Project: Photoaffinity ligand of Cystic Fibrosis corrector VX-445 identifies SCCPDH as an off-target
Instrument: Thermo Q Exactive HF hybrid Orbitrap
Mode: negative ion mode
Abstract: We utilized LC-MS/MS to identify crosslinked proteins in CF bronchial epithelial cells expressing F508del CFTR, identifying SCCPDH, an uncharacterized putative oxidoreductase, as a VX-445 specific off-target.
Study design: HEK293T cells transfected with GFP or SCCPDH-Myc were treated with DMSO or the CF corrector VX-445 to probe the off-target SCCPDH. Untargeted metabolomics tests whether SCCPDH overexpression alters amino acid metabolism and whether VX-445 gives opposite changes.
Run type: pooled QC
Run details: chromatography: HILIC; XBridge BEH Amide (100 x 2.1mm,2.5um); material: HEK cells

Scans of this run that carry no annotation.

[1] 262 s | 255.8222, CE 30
219.845 999
255.822 36

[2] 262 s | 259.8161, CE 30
221.842 999
223.839 611
259.816 57

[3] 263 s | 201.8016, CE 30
164.836 999
166.833 326
201.802 768

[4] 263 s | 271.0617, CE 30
139.018 999
271.062 721

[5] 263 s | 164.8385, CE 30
164.803 7
164.836 999

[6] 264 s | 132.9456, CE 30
54.142 999
73.138 883
93.717 846
108.046 791

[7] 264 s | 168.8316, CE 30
62.027 35
75.904 34
90.092 37
120.990 46
128.996 83
134.865 66
149.001 51
168.833 999

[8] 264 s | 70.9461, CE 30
52.515 937
55.002 844
56.378 946
56.915 936
57.786 999
61.475 857
62.100 918
62.181 850
62.308 871
63.627 868
64.264 868
67.193 975
68.300 989
68.915 852

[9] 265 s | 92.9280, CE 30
52.035 54
59.000 51
65.014 93
92.928 999

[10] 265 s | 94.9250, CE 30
50.944 61
76.970 127
94.925 999

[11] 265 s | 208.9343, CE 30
92.996 999
125.001 643
127.870 767
139.897 507
140.994 524
161.001 447
164.040 407

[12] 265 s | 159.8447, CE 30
50.958 42
74.025 62
85.101 47
103.028 43
159.845 999
